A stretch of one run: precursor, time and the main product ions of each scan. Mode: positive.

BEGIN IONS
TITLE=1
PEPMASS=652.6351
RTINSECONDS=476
59.0632 12
264.2683 1
576.5726 3
594.5753 1
634.6128 3
635.5505 1
635.5881 1
652.6346 100
END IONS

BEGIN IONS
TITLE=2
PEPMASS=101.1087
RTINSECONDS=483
55.0570 2
58.0669 1
59.0622 41
60.0471 23
60.0816 2
60.0864 4
74.0991 3
101.1085 100
END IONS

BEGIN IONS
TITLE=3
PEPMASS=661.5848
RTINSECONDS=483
59.0644 6
119.0852 3
123.1176 2
131.0803 3
145.0998 3
157.1022 2
175.1421 4
189.1716 3
203.1795 10
259.2079 7
259.2364 3
267.2614 5
269.2259 14
287.2377 22
301.1411 5
341.3038 100
359.3254 3
361.2721 20
383.3189 6
610.6092 3
627.5210 3
627.5539 13
645.5460 41
END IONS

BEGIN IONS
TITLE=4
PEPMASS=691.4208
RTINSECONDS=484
264.2683 4
301.1408 33
413.2665 100
576.5131 3
628.6086 19
629.5995 3
646.6084 7
656.5580 3
674.5607 4
674.5941 3
691.4186 33
END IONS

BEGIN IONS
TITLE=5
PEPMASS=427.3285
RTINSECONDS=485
71.0797 1
104.1099 2
118.9189 2
136.9305 2
149.0259 2
162.9451 17
184.0768 5
185.1190 4
222.0196 9
235.1286 2
264.2693 14
295.1959 3
376.3949 2
418.2959 1
418.3225 18
418.8209 7
418.8358 2
427.3265 100
END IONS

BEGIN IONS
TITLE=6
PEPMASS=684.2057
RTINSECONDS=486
147.0665 1
207.0341 2
221.0842 4
223.0600 1
266.9982 2
281.0532 3
295.1042 1
324.9868 1
341.0191 13
355.0717 10
400.9828 3
429.0910 23
489.0560 1
651.1419 1
667.6066 1
682.0253 2
684.2009 100
END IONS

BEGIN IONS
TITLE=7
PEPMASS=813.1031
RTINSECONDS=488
184.0731 100
341.3073 4
342.3095 3
626.5293 2
627.5338 10
627.5614 3
628.5396 73
632.6387 3
633.6347 4
650.6364 3
651.6454 10
795.6588 4
795.6816 4
END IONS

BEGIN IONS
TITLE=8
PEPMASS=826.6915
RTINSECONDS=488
184.0733 24
654.6151 11
655.6133 3
685.6031 3
778.6076 26
779.6122 8
808.6948 6
815.6985 100
816.6992 38
END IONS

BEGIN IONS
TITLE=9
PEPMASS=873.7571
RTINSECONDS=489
184.0731 15
815.6995 100
873.7491 21
END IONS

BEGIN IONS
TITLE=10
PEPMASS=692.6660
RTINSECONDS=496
59.0629 8
301.1421 9
302.1438 8
313.2667 1
315.2874 1
413.2667 21
414.2679 32
419.3426 2
551.4850 1
577.5193 37
616.6010 3
619.5312 1
657.5726 1
657.5969 1
674.6329 1
675.4651 1
675.5848 5
690.4419 1
692.6617 100
END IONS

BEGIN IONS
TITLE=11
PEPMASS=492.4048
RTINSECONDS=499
60.0842 2
102.1283 100
149.0215 3
307.1115 5
363.1739 14
383.0235 2
391.2775 3
411.0913 3
419.2372 9
457.1829 3
475.2991 16
492.4016 63
END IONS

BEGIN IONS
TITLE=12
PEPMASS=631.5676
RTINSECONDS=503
252.2679 8
253.2729 6
264.2682 100
265.2719 78
282.2795 15
283.2815 12
315.2686 2
389.3082 4
601.6145 10
613.6091 51
END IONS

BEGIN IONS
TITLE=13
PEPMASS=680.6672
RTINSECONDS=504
59.0633 16
264.2687 2
439.2018 1
495.2654 4
551.3280 4
586.5902 1
604.6039 6
607.3940 7
622.6111 1
662.6411 1
663.4538 24
664.4528 1
678.4927 1
680.6667 100
END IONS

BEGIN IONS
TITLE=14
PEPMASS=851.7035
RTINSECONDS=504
184.0737 8
551.5021 33
552.5060 64
577.5166 45
578.5221 100
652.5374 4
668.6302 31
671.6038 4
710.5941 4
711.6281 44
792.6220 72
800.6163 7
800.6548 6
816.6768 11
834.7479 5
END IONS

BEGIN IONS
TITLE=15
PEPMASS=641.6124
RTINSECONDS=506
339.2889 23
340.2926 25
341.3055 23
342.3079 28
368.3235 2
606.5554 100
624.5640 8
END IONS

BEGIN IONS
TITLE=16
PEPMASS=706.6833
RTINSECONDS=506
59.0632 22
264.2681 2
605.6081 1
612.6112 1
630.6155 10
648.6232 2
704.4283 2
706.6804 100
END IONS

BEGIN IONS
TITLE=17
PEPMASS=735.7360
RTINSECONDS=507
88.1133 31
184.0741 2
264.2707 4
282.2767 1
612.6174 2
630.6159 27
648.6259 11
733.3906 1
735.7338 100
END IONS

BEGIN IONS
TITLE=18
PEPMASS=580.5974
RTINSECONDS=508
268.3003 18
286.3098 5
301.1408 90
302.1447 100
303.1425 4
312.3287 6
562.5948 20
563.5317 2
563.5632 7
563.5850 4
580.6000 67
END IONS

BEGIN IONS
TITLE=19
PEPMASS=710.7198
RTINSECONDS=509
88.1125 20
89.1170 2
264.2678 2
282.2823 1
369.3511 2
413.2686 1
552.5107 1
587.5696 2
595.5396 8
604.6076 12
605.5787 2
605.6097 10
615.6348 1
622.5953 2
622.6312 2
623.6031 4
629.6031 1
631.6046 2
631.6312 1
643.5942 2
643.6320 1
661.6177 2
670.6149 3
670.6518 1
675.5578 1
675.6136 1
675.6668 1
692.5409 2
692.6709 3
693.4855 3
693.5609 1
693.5794 1
693.5999 1
693.6686 1
708.3659 1
710.7155 100
END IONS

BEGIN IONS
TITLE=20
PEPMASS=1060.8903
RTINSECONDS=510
413.2646 6
670.6100 100
1060.8851 39
END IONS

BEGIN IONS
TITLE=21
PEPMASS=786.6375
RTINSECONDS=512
184.0729 4
207.9968 1
339.2893 6
364.2557 1
367.3214 1
390.2774 2
392.2918 6
395.3509 12
397.3689 4
423.3821 1
448.3578 4
518.3542 1
579.5285 1
601.5195 2
645.6185 8
670.6072 1
768.6093 1
768.6385 1
786.6279 100
END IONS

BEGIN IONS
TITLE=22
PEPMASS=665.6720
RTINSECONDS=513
59.0619 10
60.0642 2
184.0698 2
264.2624 3
264.2774 2
279.2854 2
298.2754 2
341.3164 2
369.3281 3
384.1482 2
496.2512 3
496.2771 5
497.2755 5
497.2899 2
550.4939 19
551.4915 3
551.5126 7
553.3458 11
606.6277 2
608.4032 8
609.3768 6
609.4090 13
629.6501 7
630.5348 15
630.5632 5
630.5842 2
631.5821 2
645.5558 2
647.5421 3
647.5732 3
647.6541 46
648.5469 5
648.6129 8
648.6508 16
648.6796 17
665.6641 100
END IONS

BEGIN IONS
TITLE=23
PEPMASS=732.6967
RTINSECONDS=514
59.0622 6
88.1136 1
184.0732 11
339.2900 2
369.3512 1
503.3098 1
547.3260 2
591.4885 1
591.6172 1
627.5357 1
631.6007 3
631.6342 3
632.6339 1
633.6243 3
638.6584 1
645.5162 1
645.6188 5
645.6447 1
656.6334 2
660.3950 1
672.6327 2
674.6603 1
714.6194 1
715.4886 3
732.6996 100
END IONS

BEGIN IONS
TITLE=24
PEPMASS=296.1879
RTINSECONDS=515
121.0284 4
149.0233 100
205.0858 15
279.1597 17
END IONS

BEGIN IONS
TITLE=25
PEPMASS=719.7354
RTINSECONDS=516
88.1123 21
184.0733 5
282.2780 4
282.2905 2
283.2826 2
339.2889 3
340.2857 4
379.3000 2
419.3519 2
420.3602 2
441.3007 5
578.5040 4
578.5231 5
578.5497 2
579.5303 3
603.5508 2
604.5376 57
605.5399 4
614.6215 3
618.6158 12
621.4897 3
622.4927 1
632.6128 3
632.6417 12
633.6393 3
651.6511 6
659.5782 2
659.6361 3
669.6157 2
684.6219 3
701.7078 2
702.5090 2
702.5306 4
702.6270 3
717.4626 3
719.7380 100
END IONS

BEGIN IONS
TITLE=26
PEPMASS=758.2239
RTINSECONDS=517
147.0648 1
184.0741 2
207.0317 1
221.0830 3
281.0517 13
295.1057 1
326.9655 1
341.0202 7
355.0714 4
415.0372 5
429.0897 8
503.1101 10
613.8924 1
617.5988 1
741.2047 1
758.2244 100
END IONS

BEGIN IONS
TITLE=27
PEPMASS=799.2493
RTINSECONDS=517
59.0635 9
113.1310 1
149.0222 12
150.0272 2
167.0323 4
184.0736 11
207.9928 2
264.2727 2
279.1568 4
390.2592 1
391.2866 26
392.2874 32
521.5649 1
526.3091 2
600.4896 1
614.5576 5
614.5786 2
627.5502 2
636.6137 3
654.6145 2
658.6096 4
659.5730 1
659.6111 4
670.6001 2
684.6090 2
739.4730 11
739.5867 4
769.5192 1
781.4185 2
781.5270 1
781.6401 1
781.6804 9
782.5925 2
790.5095 8
797.1205 2
799.2422 100
END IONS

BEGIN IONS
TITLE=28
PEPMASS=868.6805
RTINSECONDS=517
146.9867 1
184.0699 1
663.6464 1
683.5978 31
685.6182 1
809.5956 3
809.6344 2
810.6087 1
868.6733 100
END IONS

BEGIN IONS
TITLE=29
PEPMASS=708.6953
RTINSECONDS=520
59.0621 5
88.1124 4
184.0753 3
185.0748 1
318.1297 1
429.2382 2
430.2224 1
430.2467 2
593.4865 1
593.5099 3
593.5354 5
593.5850 1
607.3960 3
613.5993 1
621.6420 1
621.6722 1
631.6307 1
632.6312 2
641.6315 2
645.6195 1
650.6576 2
655.6317 1
659.6246 4
663.4451 5
673.5289 2
673.5945 1
673.6268 2
673.6820 3
690.7067 1
691.4758 4
691.5005 4
691.6226 2
691.6600 4
699.9811 1
706.4393 1
708.6979 100
END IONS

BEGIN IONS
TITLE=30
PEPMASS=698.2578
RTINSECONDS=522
59.0622 7
88.1110 2
147.0647 4
147.1135 2
161.1308 3
184.0791 4
207.0274 5
207.0439 7
221.0843 18
259.2505 2
281.0514 13
282.2728 9
295.1010 18
300.2990 2
313.2770 2
367.3428 5
369.1227 21
369.3522 49
441.2335 2
551.4926 2
551.5366 5
578.5161 2
599.5713 3
600.4966 11
617.5783 3
631.5906 3
638.1746 4
645.5527 7
662.6600 3
663.5923 6
680.6198 3
680.6700 8
681.1966 5
681.4841 4
681.5762 5
698.2524 100
END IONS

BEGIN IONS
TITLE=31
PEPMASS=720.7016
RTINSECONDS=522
59.0633 8
88.1149 2
184.0737 11
341.3150 2
342.3048 9
343.3206 2
344.3062 1
347.3519 1
369.3523 7
417.3294 4
418.3238 4
418.3320 2
419.3450 7
423.3497 2
442.2881 2
446.3716 2
457.2752 2
579.5377 26
580.5370 3
601.6121 5
605.5457 51
619.6519 1
644.6519 2
661.5386 1
685.6078 11
685.6531 1
685.6996 4
688.6453 4
702.5580 2
702.6908 3
703.4966 5
703.5293 1
703.5721 3
703.6126 18
703.6862 4
720.6953 100
END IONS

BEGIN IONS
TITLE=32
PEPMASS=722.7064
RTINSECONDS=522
59.0644 13
102.1294 2
165.0874 2
184.0701 3
221.1303 2
282.2775 4
282.2899 4
287.2718 2
291.2284 5
369.3478 25
579.3538 3
579.3729 2
581.5350 4
607.3872 5
607.5030 2
607.5337 5
607.5654 19
630.6321 3
644.5758 2
662.5629 2
663.4278 6
663.4691 2
669.6469 5
687.5919 4
687.6544 6
705.4284 2
705.4957 100
705.6109 8
705.6984 2
706.4852 3
END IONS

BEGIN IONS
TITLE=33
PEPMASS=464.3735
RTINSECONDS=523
74.0975 60
88.1126 4
149.0224 3
171.1370 3
186.1607 1
292.3018 12
301.1420 2
310.3111 10
323.2014 1
343.0313 1
381.2090 3
390.2836 2
429.3407 3
431.0873 2
434.8111 2
446.3035 7
447.1028 2
447.3478 2
447.4115 3
464.3754 100
END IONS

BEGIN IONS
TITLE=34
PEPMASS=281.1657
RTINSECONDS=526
121.0286 3
122.0323 3
123.0325 3
149.0229 52
150.0264 80
151.0281 100
205.0853 3
206.0883 7
207.0911 17
281.1660 24
END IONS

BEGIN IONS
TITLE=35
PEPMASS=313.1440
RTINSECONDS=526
57.0734 3
65.0394 3
91.0556 93
121.0309 6
149.0233 100
205.0845 33
239.0636 2
239.0703 5
257.2474 3
296.1995 2
313.1435 68
END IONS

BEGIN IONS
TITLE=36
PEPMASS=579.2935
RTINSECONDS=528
301.1414 100
579.2929 16
END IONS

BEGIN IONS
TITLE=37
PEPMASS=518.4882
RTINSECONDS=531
69.0717 6
81.0705 16
95.0819 9
123.1144 65
159.0661 75
187.1017 8
240.1443 7
265.2624 5
346.1849 6
381.3029 100
441.3170 38
481.9411 17
483.3683 28
500.9146 10
501.3616 7
END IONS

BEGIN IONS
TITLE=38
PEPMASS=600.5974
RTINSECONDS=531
250.2498 4
295.2245 3
309.2419 4
313.2729 52
327.1803 3
341.3021 12
371.2348 3
383.3172 3
415.2419 5
415.2615 4
439.3784 2
565.5557 100
583.4265 5
583.4785 3
583.5017 2
583.5656 46
583.6127 4
END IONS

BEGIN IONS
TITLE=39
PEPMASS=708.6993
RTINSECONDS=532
59.0634 25
264.2679 2
409.3282 1
614.6172 1
632.6315 10
650.6433 3
706.4423 2
708.6954 100
END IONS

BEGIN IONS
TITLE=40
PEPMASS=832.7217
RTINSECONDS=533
184.0719 11
561.4340 1
647.6038 2
672.6382 1
673.6301 1
691.6529 1
770.5942 1
772.5975 6
772.6375 1
815.6818 1
832.7106 100
END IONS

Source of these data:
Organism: Mus musculus
This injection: method: QTOF positive mode; genotype: RAGE knockout; material: macrophages
Title: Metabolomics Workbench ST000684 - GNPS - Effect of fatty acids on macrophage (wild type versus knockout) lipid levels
